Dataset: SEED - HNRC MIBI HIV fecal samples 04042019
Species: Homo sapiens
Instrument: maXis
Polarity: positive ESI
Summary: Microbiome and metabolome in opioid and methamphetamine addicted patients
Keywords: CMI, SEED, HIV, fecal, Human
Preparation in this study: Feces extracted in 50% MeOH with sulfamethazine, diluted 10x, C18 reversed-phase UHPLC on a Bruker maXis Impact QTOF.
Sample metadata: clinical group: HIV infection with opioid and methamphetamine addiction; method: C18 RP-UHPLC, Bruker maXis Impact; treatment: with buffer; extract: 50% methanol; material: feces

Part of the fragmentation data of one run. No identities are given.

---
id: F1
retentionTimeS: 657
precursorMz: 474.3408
Mz: [474.3409,208.0442,209.0509,210.0518]
RelativeIntensity: [100,15,7,1]

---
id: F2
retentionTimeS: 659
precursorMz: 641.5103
Mz: [641.5125,361.2355,357.2740,374.2189,325.2108,639.4131,607.4675,639.4850,362.2400,638.5126,528.4688,372.1970]
RelativeIntensity: [100,10,4,2,2,2,2,2,1,1,1,1]

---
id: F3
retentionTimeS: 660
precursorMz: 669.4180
Mz: [669.4182,416.3181,311.2962,667.5455,312.3036,323.2836,667.6193,666.6111,666.5629]
RelativeIntensity: [100,2,2,1,1,1,1,1,1]

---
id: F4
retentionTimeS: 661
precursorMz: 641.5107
Mz: [641.5123,361.2406,639.5030,362.2434,325.2138,607.4628,374.2267,581.3652,638.4982,639.4421,357.2794,638.5481,638.3926,639.5920]
RelativeIntensity: [100,9,3,3,2,2,2,2,2,1,1,1,1,1]

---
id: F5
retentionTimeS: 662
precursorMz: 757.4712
Mz: [757.4700,701.5092,702.5134,755.5042,755.5870,755.7465,754.5194,755.2403,755.1744,754.8315,641.5057,755.4509,754.6505,696.5986]
RelativeIntensity: [100,23,9,3,2,2,1,1,1,1,1,1,1,1]

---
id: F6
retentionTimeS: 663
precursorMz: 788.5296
Mz: [788.5338,786.0308,233.1888,785.5234,786.5480,701.4935,713.4509,277.2149,757.4631,786.1764,786.4802,237.0836,89.0638]
RelativeIntensity: [100,4,3,3,3,2,2,2,2,2,2,2,2]

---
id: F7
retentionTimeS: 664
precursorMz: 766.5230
Mz: [766.5232,763.5227,701.5129,764.5256,764.0243,765.0148,702.5146,449.2960,713.4468,764.5930,727.5272,641.5098,233.1884,669.4146,165.0962,407.1974,714.4432,626.3942]
RelativeIntensity: [100,17,9,9,5,4,3,3,3,2,2,2,2,2,2,2,1,1]

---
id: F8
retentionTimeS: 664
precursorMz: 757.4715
Mz: [757.4713,701.5096,702.5106,696.5920,697.5933,703.5077,755.1847,679.5331]
RelativeIntensity: [100,10,3,2,2,2,1,1]

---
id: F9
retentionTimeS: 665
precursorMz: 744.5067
Mz: [744.5074,742.5341,701.5093,460.2835,741.5023,741.9983,742.9835,702.5142,669.4242,741.5682,461.2888,581.3673,277.2178,625.3982,742.8090,703.5234,740.4988,615.4954]
RelativeIntensity: [100,42,18,8,7,6,6,6,4,4,3,2,2,2,2,2,1,1]

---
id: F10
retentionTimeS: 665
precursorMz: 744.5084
Mz: [744.5067,742.5372,701.5092,460.2780,742.9735,741.5043,742.0023,702.5195,741.5640,713.4359,461.2865,625.3951,670.4205,233.1938,277.2195,669.4243,740.8311,254.2130]
RelativeIntensity: [100,41,14,9,7,7,6,5,3,3,3,3,3,2,2,2,2,2]

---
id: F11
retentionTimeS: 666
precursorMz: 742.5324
Mz: [742.5352,701.5069,740.5082,460.2814,702.5117,461.2752,254.2161,739.4939,739.9996,740.5691,739.6237,713.4518,681.5472,451.2305,740.8412,277.2161,625.3875,462.2856]
RelativeIntensity: [100,25,12,12,8,6,6,6,5,5,5,5,5,4,4,4,4,4]

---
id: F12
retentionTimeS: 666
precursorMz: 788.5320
Mz: [788.5361,785.5932,187.0363,785.0115,278.2186,786.5209]
RelativeIntensity: [100,7,6,5,4,4]

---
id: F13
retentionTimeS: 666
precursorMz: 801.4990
Mz: [801.4969,742.5376,799.6213,743.5298,451.2259]
RelativeIntensity: [100,7,2,2,2]

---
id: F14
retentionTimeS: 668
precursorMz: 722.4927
Mz: [722.4933,719.4874,719.9871,720.4861,669.4008,719.5674,685.4282,625.3887,720.9790,405.2628,713.4518,582.3676,233.1922,278.2188,581.3646]
RelativeIntensity: [100,8,5,3,3,2,2,2,2,2,2,2,2,1,1]

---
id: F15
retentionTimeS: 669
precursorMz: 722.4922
Mz: [722.4930,685.4352,719.4834,719.9862,641.5088,277.2179,669.4127,405.2622,686.4344,713.4276,720.4988,720.9838,233.1891,642.5187,719.5921,165.0890,720.5921]
RelativeIntensity: [100,5,5,5,3,3,3,3,3,2,2,2,2,2,2,2,2]

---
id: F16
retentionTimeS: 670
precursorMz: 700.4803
Mz: [700.4807,698.4647,697.9739,697.4711,698.1266,641.5082,625.3816,435.2633,416.3142,277.2218,669.4147,375.2488,581.3636,626.3941,355.0676,697.4106,698.9460,233.1936]
RelativeIntensity: [100,9,9,6,4,3,3,3,2,2,2,2,2,2,2,2,2,2]

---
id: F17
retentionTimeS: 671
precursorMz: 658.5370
Mz: [658.5390,294.2044,276.1930,295.2100,375.2472,656.5703,656.9595,310.2604]
RelativeIntensity: [100,16,8,3,2,2,2,2]

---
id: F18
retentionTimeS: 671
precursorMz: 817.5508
Mz: [817.5527,815.0485,814.5515,815.5536,703.5237,277.2187,233.1919,757.4908,758.4775,801.4825,669.4213,451.2266,704.5209,316.1929,495.2691]
RelativeIntensity: [100,19,15,12,3,3,3,2,2,2,2,2,2,1,1]

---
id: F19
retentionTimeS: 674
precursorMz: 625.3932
Mz: [625.3918,622.0289,623.0321,540.0067,393.9676,558.0147,477.9897,455.9878,476.0003,541.0038]
RelativeIntensity: [100,42,10,5,2,2,2,1,1,1]

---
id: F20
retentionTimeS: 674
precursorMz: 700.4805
Mz: [700.4803,698.7895,698.1296,625.3887,698.4595,355.0742,233.1903,698.9660,581.3700,697.5298,670.4154,537.3425,375.2580,669.4305,223.0636,135.1222,435.2548,644.9210]
RelativeIntensity: [100,4,3,3,3,3,2,2,2,2,2,2,2,1,1,1,1,1]

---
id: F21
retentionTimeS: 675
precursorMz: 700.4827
Mz: [700.4794,698.4501,698.1214,451.2347,355.0751,626.3902,697.9794,670.4341,577.5056,474.3446,669.4141,233.1847,697.4700,698.9203]
RelativeIntensity: [100,5,5,4,2,2,2,2,2,2,2,2,2,2]

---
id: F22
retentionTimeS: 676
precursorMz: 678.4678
Mz: [678.4669,316.1847,435.2678,675.5549,676.5211,676.4669,403.2619,277.2207,537.3394,407.2046,675.1007,675.4349,581.3557,375.2431]
RelativeIntensity: [100,5,5,5,5,4,4,3,3,3,3,3,2,2]

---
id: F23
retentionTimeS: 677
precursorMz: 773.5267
Mz: [773.5279,771.0258,770.5211,771.5278,713.4474,625.3912,277.2213,715.5216,669.4184,769.7647,278.2196,355.0741,757.4743,626.4079,581.3562]
RelativeIntensity: [100,15,13,8,5,3,2,2,2,2,1,1,1,1,1]

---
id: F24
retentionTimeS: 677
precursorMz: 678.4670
Mz: [678.4691,316.1851,676.4145,676.4805,581.3615,537.3537,676.5499,625.4127,582.3624,294.2028,233.1884,435.2578,675.5295]
RelativeIntensity: [100,5,3,3,3,2,2,2,2,2,2,2,2]

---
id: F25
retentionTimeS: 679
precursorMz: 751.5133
Mz: [751.5146,749.0124,748.5067,749.5150,669.4210,683.4972,625.3892,670.4208,133.0859,407.2049,581.3618,713.4388,684.4955,495.2652,626.3952,451.2370,714.4596,748.8305]
RelativeIntensity: [100,25,23,13,7,5,3,3,2,2,2,2,1,1,1,1,1,1]

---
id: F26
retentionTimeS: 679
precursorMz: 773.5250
Mz: [773.5275,771.0281,770.5223,771.5243,772.0091,713.4520,669.4100,493.3136,355.0776,757.4717,495.2595,714.4501,451.2430,715.4548,744.8378]
RelativeIntensity: [100,19,17,11,5,3,3,2,2,2,2,2,2,2,2]

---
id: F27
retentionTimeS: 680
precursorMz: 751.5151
Mz: [751.5154,748.5077,749.0107,749.5146,669.4190,683.5024,684.5051,277.2146,750.0098,581.3623,233.1925,133.0872,451.2349,625.3937,713.4428,325.2146,749.6245,278.2242]
RelativeIntensity: [100,13,13,7,6,4,4,3,2,2,2,2,1,1,1,1,1,1]

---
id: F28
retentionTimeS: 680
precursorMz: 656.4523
Mz: [656.4538,654.0992,653.3870,537.3408,653.5397,654.4270,654.8826,653.6727]
RelativeIntensity: [100,9,7,7,5,5,4,4]

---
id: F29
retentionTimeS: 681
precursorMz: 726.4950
Mz: [726.4925,462.2732,685.4310,625.3973,669.4086,670.4253,581.3762,686.4384,609.4863,724.5154,327.2293,165.0895,582.3654,723.8508,723.5546,147.0815]
RelativeIntensity: [100,31,30,10,10,8,8,8,7,7,7,6,6,6,6,5]

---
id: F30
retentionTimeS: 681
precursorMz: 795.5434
Mz: [795.5386,713.4398,793.8717,793.0389,794.0342,299.1978,792.5385]
RelativeIntensity: [100,18,11,10,6,5,4]

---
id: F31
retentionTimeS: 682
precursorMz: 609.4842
Mz: [327.2288,609.4824,328.2313]
RelativeIntensity: [100,36,25]

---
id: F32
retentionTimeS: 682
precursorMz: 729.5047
Mz: [729.5006,726.9966,726.4984,727.5005,625.3887,669.4268,728.0037,407.1984,327.2287,685.4362,713.4426,581.3668,609.4937,626.3962,686.4449,670.4254,500.8051,277.2093]
RelativeIntensity: [100,17,16,12,3,3,3,2,2,2,2,2,1,1,1,1,1,1]

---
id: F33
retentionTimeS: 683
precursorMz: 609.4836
Mz: [327.2275,609.4819,328.2313,329.2344]
RelativeIntensity: [100,37,22,3]

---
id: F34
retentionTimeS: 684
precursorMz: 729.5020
Mz: [729.4996,726.4958,726.9976,727.4976,669.4182,686.4458,727.9995,713.4533,670.4153,625.3918,685.4304,234.1960,581.3729,626.3896,451.2419,121.0656,725.9816,537.3307]
RelativeIntensity: [100,12,10,7,3,2,2,2,2,2,2,1,1,1,1,1,1,1]

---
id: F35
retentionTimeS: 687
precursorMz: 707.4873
Mz: [707.4881,704.9871,704.4842,625.3939,705.5116,581.3621,669.4212,537.3350,420.2568,419.2565,277.2230,133.0888,233.1920,407.2023,582.3666,493.3226,165.0913,538.3472]
RelativeIntensity: [100,10,10,4,3,3,2,2,2,2,1,1,1,1,1,1,1,1]

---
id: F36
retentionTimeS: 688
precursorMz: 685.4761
Mz: [685.4740,682.4752,683.4758,682.9678,581.3680,617.5153,682.6034,582.3664,682.5446,626.3894,625.3901,682.3851,87.0469,670.4214]
RelativeIntensity: [100,16,13,11,6,3,3,3,3,3,2,2,2,2]

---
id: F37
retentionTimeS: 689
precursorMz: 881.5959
Mz: [881.5955,846.5770,713.4445,801.4871,847.0748,233.1925,845.5108,879.1009,802.4995,304.2336]
RelativeIntensity: [100,4,4,3,3,2,2,2,1,1]

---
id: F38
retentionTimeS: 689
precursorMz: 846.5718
Mz: [846.5720,681.5422,682.5502,801.4907,713.4290,844.0656,233.1953,758.4793,277.2169,844.6249,802.5056,843.6562,165.0922,259.2130,497.2462,495.2543,757.4689]
RelativeIntensity: [100,14,5,2,2,2,2,2,2,1,1,1,1,1,1,1,1]

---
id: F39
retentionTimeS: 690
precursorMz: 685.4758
Mz: [685.4747,682.4755,682.9742,625.3892,683.4780,617.5108,233.1906,682.6118,682.5565,618.5195,277.2173,581.3570,537.3425,669.4221,683.6259,682.7110]
RelativeIntensity: [100,8,8,4,4,3,3,3,2,2,2,2,1,1,1,1]

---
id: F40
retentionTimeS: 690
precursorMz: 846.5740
Mz: [846.5732,681.5435,682.5383,802.5038,757.4777,801.4976,451.2368,233.1875,277.2184,133.0891,669.4125,844.6063]
RelativeIntensity: [100,8,3,2,1,1,1,1,1,1,1,1]

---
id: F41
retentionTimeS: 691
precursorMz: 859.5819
Mz: [859.5821,857.1060,857.5945,713.4421,824.5520,825.0644,801.4899,277.2166,669.4113,758.4777,845.5345,757.4824,233.1959,856.9110,846.5137,407.2104,670.4263]
RelativeIntensity: [100,3,3,2,2,2,2,1,1,1,1,1,1,1,1,1,1]

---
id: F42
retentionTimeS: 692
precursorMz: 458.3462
Mz: [458.3451,456.7642,123.1060,456.4505,456.3855]
RelativeIntensity: [100,3,3,2,2]

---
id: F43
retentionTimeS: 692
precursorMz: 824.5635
Mz: [824.5611,757.4691,822.6247,758.4736,277.2161,822.8864,610.3617,625.3968,135.0848,669.4286,89.0602,801.5042,408.2008,822.0744,407.2076,822.5035,670.4235,304.2023]
RelativeIntensity: [100,5,3,2,1,1,1,1,1,1,1,1,1,1,1,1,1,1]

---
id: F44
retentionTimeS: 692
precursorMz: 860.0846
Mz: [860.0831,824.5605,825.0597,757.4745,713.4428,825.5694,277.2192,857.5928,801.4973,495.2605,282.1815,858.1141,857.2430,858.4333,846.5424,669.4118,857.0986,147.0800]
RelativeIntensity: [100,5,4,3,3,2,2,2,2,2,2,1,1,1,1,1,1,1]

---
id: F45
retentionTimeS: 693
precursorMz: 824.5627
Mz: [824.5603,757.4678,669.4249,277.2201,451.2276,822.5845,407.1993,625.3965,713.4503,758.4694,304.1910,278.2159,822.0923,802.5040,233.1898,821.5428,781.0304,801.4790]
RelativeIntensity: [100,4,3,2,2,2,2,2,2,2,1,1,1,1,1,1,1,1]

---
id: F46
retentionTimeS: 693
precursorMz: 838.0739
Mz: [838.0710,757.4722,802.5317,233.1892,669.4202,277.2175,713.4468,703.5266,407.2073,803.0489,835.6048,801.4933,758.4759,834.6144,803.5505,625.3876,714.4473,451.2365]
RelativeIntensity: [100,4,3,3,3,3,2,2,2,2,2,2,2,2,1,1,1,1]

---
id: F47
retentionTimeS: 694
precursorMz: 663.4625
Mz: [663.4626,660.4506,660.9642,277.2203,581.3732,582.3798,661.4715,177.1189,537.3318,133.0882,233.1890,89.0616]
RelativeIntensity: [100,7,5,4,4,3,3,3,3,3,2,2]

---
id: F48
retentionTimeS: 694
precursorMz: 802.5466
Mz: [802.5468,713.4393,233.1903,407.2119,669.4151,304.1972,588.3503,639.5471,757.4770,277.2201,800.0807,147.0826,177.1152,581.3610,259.2046,175.0967,758.4712,597.9128]
RelativeIntensity: [100,3,2,2,2,2,2,2,2,1,1,1,1,1,1,1,1,1]

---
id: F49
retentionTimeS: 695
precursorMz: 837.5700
Mz: [837.5700,801.5090,669.4205,757.4607,802.5345,835.0925,803.0554,277.2214,835.5945,758.4738,133.0843,713.4544,451.2348,703.5193,233.1918,714.4565,407.2019,670.4310]
RelativeIntensity: [100,3,3,3,2,2,2,2,1,1,1,1,1,1,1,1,1,1]

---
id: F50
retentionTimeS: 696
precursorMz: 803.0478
Mz: [803.0500,801.4965,277.2154,669.4247,757.4747,801.4036,233.1915,625.3929,665.5441,451.2250,713.4421,640.5483,800.0430,800.5768,407.2010,714.4592,133.0860,322.2433]
RelativeIntensity: [100,30,2,2,2,2,2,1,1,1,1,1,1,1,1,1,1,1]

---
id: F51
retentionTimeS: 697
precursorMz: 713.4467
Mz: [713.4443,500.2961,500.8032,643.5269,501.3053,644.5256,711.5394,711.4487]
RelativeIntensity: [100,11,5,2,2,1,1,1]

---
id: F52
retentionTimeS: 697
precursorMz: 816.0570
Mz: [816.0573,758.4712,669.4205,713.4419,277.2161,757.4795,780.5325,714.4446,233.1937,813.5803,781.0355,670.4224,147.0834,407.2030,363.1806,801.4941,802.4968,451.2402]
RelativeIntensity: [100,2,2,2,2,2,1,1,1,1,1,1,1,1,1,1,1,1]

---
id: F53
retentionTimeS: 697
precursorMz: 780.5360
Mz: [780.5360,713.4431,778.5574,669.4252,714.4451,625.4031,757.4612,233.1943,581.3753,566.3296,778.8625,758.4852,407.1976,778.0671,495.2539,147.0794,277.2226,203.1194]
RelativeIntensity: [100,4,3,3,3,2,1,1,1,1,1,1,1,1,1,1,1,1]

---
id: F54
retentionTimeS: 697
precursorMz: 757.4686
Mz: [757.4699,544.3190,755.6163,537.3410,713.4458,669.4145,117.0898]
RelativeIntensity: [100,4,3,2,2,2,1]

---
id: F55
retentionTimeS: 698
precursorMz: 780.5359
Mz: [780.5355,713.4424,714.4515,669.4144,757.4742,407.2055,625.4040,778.8650,233.1904,277.2198,566.3331,581.3547,495.2586,778.0484,451.2234,133.0867,582.3851,670.4154]
RelativeIntensity: [100,4,3,2,2,2,2,1,1,1,1,1,1,1,1,1,1,1]

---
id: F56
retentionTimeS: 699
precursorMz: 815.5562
Mz: [815.5570,781.0436,713.4462,780.5410,757.4703,277.2203,669.4167,813.0730,451.2275,813.5884,233.1915,149.0980,801.4957,758.4711,407.1996,714.4549,495.2525,625.3822]
RelativeIntensity: [100,3,2,2,2,2,2,1,1,1,1,1,1,1,1,1,1,1]

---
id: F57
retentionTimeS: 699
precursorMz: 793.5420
Mz: [793.5438,713.4431,669.4151,625.3938,233.1935,757.4815,714.4442,758.4742,277.2180,451.2281,791.0824,495.2570,626.3926,764.5240,581.3635,407.2046,791.5591,121.0653]
RelativeIntensity: [100,7,2,2,2,1,1,1,1,1,1,1,1,1,1,1,1,1]

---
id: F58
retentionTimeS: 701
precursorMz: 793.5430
Mz: [793.5434,713.4431,669.4207,714.4428,233.1931,451.2289,758.5297,625.3860,277.2181,757.4693,407.2021,321.2411,133.0866,791.0637,759.0282,626.4040,758.4788,759.5291]
RelativeIntensity: [100,4,2,2,2,1,1,1,1,1,1,1,1,1,1,1,1,1]

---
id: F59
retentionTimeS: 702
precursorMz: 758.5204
Mz: [758.5214,625.3911,669.4238,713.4462,756.5451,451.2292,233.1897,581.3605,407.2036,627.4083,277.2180,278.2181,582.3640,714.4486,452.2348,467.3204,538.3456,147.0807]
RelativeIntensity: [100,3,3,2,1,1,1,1,1,1,1,1,1,1,1,1,1,1]

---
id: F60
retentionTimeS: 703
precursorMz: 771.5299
Mz: [771.5308,713.4407,625.3911,669.4164,277.2173,581.3607,233.1933,714.4460,626.4047,495.2571,452.2304,451.2345,670.4244,715.4459,769.5556,165.0893,582.3647,537.3417]
RelativeIntensity: [100,3,3,2,2,1,1,1,1,1,1,1,1,1,1,1,1,1]

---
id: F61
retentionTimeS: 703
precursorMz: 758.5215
Mz: [758.5208,581.3615,669.4186,277.2180,713.4474,147.0808,233.1870,625.3990,756.5502,714.4678,451.2230,407.2061,544.3261,740.0040,670.4260,495.2574,271.1553,303.2291]
RelativeIntensity: [100,2,1,1,1,1,1,1,1,1,1,1,1,1,1,1,1,1]

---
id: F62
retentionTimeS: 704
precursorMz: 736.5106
Mz: [736.5087,669.4199,277.2188,581.3634,625.3839,233.1921,670.4227,537.3392,734.5925,626.3972,627.3984,582.3836,671.4156,165.0933,734.0402,734.5234,87.0507,713.4410]
RelativeIntensity: [100,7,3,3,3,2,2,1,1,1,1,1,1,1,1,1,1,1]

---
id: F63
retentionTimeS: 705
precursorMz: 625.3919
Mz: [625.3923,622.0277,623.0317,540.0097,477.9890,558.0169,475.9940,393.9723,541.0103,331.9526]
RelativeIntensity: [100,26,7,4,1,1,1,1,1,1]

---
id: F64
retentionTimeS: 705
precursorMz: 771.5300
Mz: [771.5310,669.4182,713.4434,233.1888,625.3868,757.4761,737.0106,736.5159,758.4750,714.4468,277.2159,581.3712,451.2291,407.2097,769.0547,626.3921,671.4178,670.4159]
RelativeIntensity: [100,2,2,2,2,2,1,1,1,1,1,1,1,1,1,1,1,1]

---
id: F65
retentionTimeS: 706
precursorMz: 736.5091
Mz: [736.5093,669.4153,277.2183,625.3942,581.3640,713.4374,670.4218,233.1917,407.2064,626.3909,493.3180,714.4468,537.3472,165.0932,538.3438,451.2350,131.0719,734.9806]
RelativeIntensity: [100,4,2,2,2,2,2,1,1,1,1,1,1,1,1,1,1,1]

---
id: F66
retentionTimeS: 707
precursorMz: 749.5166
Mz: [749.5157,669.4211,625.3934,581.3688,233.1902,713.4384,670.4213,626.3970,277.2172,451.2371,363.1759,582.3754,714.4493,407.2049,537.3383,671.4294,259.2082,746.5392]
RelativeIntensity: [100,5,3,3,2,2,2,1,1,1,1,1,1,1,1,1,1,1]

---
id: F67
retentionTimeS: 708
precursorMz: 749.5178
Mz: [749.5164,669.4238,625.3921,581.3705,713.4390,277.2176,451.2293,670.4175,537.3392,233.1925,165.0928,407.2098,747.0264,493.3219,715.0034,671.4189,626.3972,714.4495]
RelativeIntensity: [100,4,3,3,2,2,1,1,1,1,1,1,1,1,1,1,1,1]

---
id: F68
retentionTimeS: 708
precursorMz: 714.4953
Mz: [714.4946,625.3901,669.4171,581.3634,233.1921,626.3884,537.3436,277.2162,451.2388,683.4652,408.2022,209.1170,712.5485,696.2088,670.4049,121.0667]
RelativeIntensity: [100,4,3,3,2,1,1,1,1,1,1,1,1,1,1,1]

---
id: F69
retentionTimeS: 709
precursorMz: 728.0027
Mz: [728.0063,625.3882,581.3602,277.2195,685.4289,537.3421,254.2121,669.4160,670.4155,626.3950,686.4382,233.1909,407.2101,452.2350,147.0817,321.2416]
RelativeIntensity: [100,6,4,2,2,2,2,2,1,1,1,1,1,1,1,1]

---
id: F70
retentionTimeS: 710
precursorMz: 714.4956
Mz: [714.4948,669.4233,625.3903,581.3690,493.3139,451.2272,538.3433,626.4111,495.2646,537.3346,277.2192,233.1906,234.1934,582.3607,363.1892,407.2045,711.4000,671.4214]
RelativeIntensity: [100,3,3,2,2,1,1,1,1,1,1,1,1,1,1,1,1,1]

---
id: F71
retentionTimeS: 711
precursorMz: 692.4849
Mz: [692.4818,625.3950,581.3683,233.1928,537.3400,626.3999,463.3612,259.2086,538.3464,361.2357]
RelativeIntensity: [100,7,3,3,3,2,2,2,1,1]

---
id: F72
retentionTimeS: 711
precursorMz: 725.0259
Mz: [625.3901,669.4205,277.2188,233.1909,581.3708,626.3940,685.4392,713.4385,537.3429,538.3478,670.4218,407.2053,147.0821,493.3203,165.0949,722.5854,133.0892,451.2260]
RelativeIntensity: [100,74,71,65,62,37,36,36,33,25,25,24,21,20,16,15,15,15]

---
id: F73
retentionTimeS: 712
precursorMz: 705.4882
Mz: [705.4929,233.1916,625.3973,133.0866,581.3743,537.3393,165.0921,277.2158,702.4847,356.0700,627.3991,435.2683,703.5860,421.3426,582.3647,355.0680,436.2642]
RelativeIntensity: [100,4,4,4,4,3,2,2,2,2,2,2,2,2,2,2,2]

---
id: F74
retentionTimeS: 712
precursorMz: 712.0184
Mz: [537.3359,581.3594,277.2182,493.3138,625.3944,669.4224,233.1935,708.5020,626.4023,709.5688,709.4964,177.1128,538.3399,133.0848,709.1664,670.4120,121.0664,89.0614]
RelativeIntensity: [100,82,77,71,69,58,51,48,45,44,43,40,39,38,38,37,36,36]
